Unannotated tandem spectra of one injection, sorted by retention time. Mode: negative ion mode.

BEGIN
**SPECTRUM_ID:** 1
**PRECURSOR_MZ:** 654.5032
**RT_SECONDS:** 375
#Product m/z, Abund
180.8283, 71
182.8228, 67
184.8266, 22
238.8357, 15
248.7555, 16
250.7538, 75
252.7520, 100
254.7515, 17
316.7420, 15
318.7405, 68
320.7383, 69
322.7416, 14
334.7569, 22
336.7510, 67
338.7558, 22
436.6672, 17
438.6632, 33
440.6587, 16
442.6578, 20
570.4988, 24
572.5020, 24
574.4921, 19
END

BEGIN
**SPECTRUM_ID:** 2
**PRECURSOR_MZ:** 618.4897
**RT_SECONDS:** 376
#Product m/z, Abund
126.9053, 49
240.8334, 16
248.7533, 26
250.7390, 15
250.7536, 100
252.7523, 67
296.7408, 73
298.7399, 84
300.7406, 15
318.7443, 23
562.3501, 14
END

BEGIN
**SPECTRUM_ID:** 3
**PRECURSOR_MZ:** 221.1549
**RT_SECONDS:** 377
#Product m/z, Abund
221.1570, 100
END

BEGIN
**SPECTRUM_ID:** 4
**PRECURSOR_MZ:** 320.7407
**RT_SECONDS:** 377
#Product m/z, Abund
234.1478, 100
END

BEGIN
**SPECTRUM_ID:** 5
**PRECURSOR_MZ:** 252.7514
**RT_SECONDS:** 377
#Product m/z, Abund
172.9019, 100
END

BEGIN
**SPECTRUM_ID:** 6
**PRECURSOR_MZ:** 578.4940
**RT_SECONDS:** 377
#Product m/z, Abund
240.8332, 4
242.8312, 5
242.8793, 2
252.7522, 51
253.7557, 2
254.7494, 100
255.7551, 4
320.7402, 3
322.7256, 2
322.7407, 7
454.9218, 2
END

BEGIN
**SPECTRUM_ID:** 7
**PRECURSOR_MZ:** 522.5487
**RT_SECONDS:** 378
#Product m/z, Abund
204.8058, 100
248.7562, 69
250.7527, 60
END

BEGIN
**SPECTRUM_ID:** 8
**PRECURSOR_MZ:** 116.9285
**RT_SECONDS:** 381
#Product m/z, Abund
116.9269, 100
END

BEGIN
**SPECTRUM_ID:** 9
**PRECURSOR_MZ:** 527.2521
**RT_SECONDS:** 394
#Product m/z, Abund
126.9070, 9
527.2537, 100
END

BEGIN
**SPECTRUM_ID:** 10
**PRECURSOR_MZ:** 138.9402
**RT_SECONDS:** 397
#Product m/z, Abund
115.9218, 100
END

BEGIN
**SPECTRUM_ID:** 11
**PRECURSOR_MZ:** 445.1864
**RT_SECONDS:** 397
#Product m/z, Abund
126.9045, 100
224.9483, 82
END

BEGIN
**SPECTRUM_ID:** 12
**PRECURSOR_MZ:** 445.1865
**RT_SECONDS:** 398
#Product m/z, Abund
126.9043, 100
END

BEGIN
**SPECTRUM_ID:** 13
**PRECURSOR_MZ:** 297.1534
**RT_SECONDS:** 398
#Product m/z, Abund
183.0130, 17
297.1545, 100
END

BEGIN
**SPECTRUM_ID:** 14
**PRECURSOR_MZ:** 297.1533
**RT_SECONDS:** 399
#Product m/z, Abund
183.0111, 10
297.1526, 100
END

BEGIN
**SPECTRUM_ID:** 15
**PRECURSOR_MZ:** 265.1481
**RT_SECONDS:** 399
#Product m/z, Abund
265.1498, 100
END

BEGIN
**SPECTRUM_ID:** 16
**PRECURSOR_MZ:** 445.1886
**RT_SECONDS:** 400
#Product m/z, Abund
126.9039, 100
END

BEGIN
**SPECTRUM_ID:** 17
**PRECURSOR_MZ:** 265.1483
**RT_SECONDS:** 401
#Product m/z, Abund
265.1483, 100
END

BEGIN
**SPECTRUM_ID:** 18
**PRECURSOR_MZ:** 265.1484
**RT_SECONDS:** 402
#Product m/z, Abund
258.8796, 8
265.1487, 100
END

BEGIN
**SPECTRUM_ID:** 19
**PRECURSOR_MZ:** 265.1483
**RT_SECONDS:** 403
#Product m/z, Abund
126.9042, 23
265.1477, 100
END

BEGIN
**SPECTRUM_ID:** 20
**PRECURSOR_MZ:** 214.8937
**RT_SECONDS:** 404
#Product m/z, Abund
170.8433, 100
END

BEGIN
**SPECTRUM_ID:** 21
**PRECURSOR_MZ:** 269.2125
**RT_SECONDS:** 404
#Product m/z, Abund
165.0234, 28
269.2102, 100
END

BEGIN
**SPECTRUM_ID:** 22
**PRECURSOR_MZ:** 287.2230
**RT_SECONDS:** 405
#Product m/z, Abund
241.2177, 62
287.2220, 100
END

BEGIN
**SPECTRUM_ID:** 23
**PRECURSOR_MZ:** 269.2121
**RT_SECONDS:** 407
#Product m/z, Abund
269.2117, 100
END

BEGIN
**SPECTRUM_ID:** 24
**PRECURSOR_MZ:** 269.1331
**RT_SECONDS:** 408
#Product m/z, Abund
269.1301, 20
269.2125, 100
END

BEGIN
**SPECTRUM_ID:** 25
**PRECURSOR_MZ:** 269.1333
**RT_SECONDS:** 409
#Product m/z, Abund
206.9102, 69
269.1319, 100
END

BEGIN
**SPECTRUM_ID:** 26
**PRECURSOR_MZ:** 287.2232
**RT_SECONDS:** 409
#Product m/z, Abund
183.1762, 58
184.1772, 16
188.9406, 25
211.2065, 35
223.2055, 20
241.2171, 100
287.2249, 94
END

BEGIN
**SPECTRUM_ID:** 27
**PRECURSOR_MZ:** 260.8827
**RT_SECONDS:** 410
#Product m/z, Abund
126.9051, 100
END

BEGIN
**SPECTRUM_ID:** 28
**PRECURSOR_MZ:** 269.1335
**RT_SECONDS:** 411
#Product m/z, Abund
269.1339, 72
269.2136, 100
END

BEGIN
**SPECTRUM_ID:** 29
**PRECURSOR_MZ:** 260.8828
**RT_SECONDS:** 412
#Product m/z, Abund
126.9054, 100
260.8817, 4
END

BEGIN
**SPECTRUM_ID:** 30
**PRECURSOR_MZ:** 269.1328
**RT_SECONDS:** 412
#Product m/z, Abund
193.0550, 52
269.1340, 100
END

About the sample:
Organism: Asparagopsis taxiformis
Mass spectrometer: Bruker timsTOF
Study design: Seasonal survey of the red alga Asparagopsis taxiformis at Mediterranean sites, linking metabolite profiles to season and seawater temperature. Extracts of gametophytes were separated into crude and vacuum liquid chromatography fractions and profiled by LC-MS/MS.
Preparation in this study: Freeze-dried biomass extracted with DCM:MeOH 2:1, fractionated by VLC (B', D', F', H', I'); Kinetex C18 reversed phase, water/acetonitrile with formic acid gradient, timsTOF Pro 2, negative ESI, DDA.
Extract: crude extract
Time: Winter
Material: gametophyte thalli
Sampling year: 2021
Study: Seasonal Signatures in Asparagopsis taxiformis (Rhodophyta) Holobiont: Linking Epiphytic Microbial Communities, Metabolite Profiles, and Bioactivity
Accession: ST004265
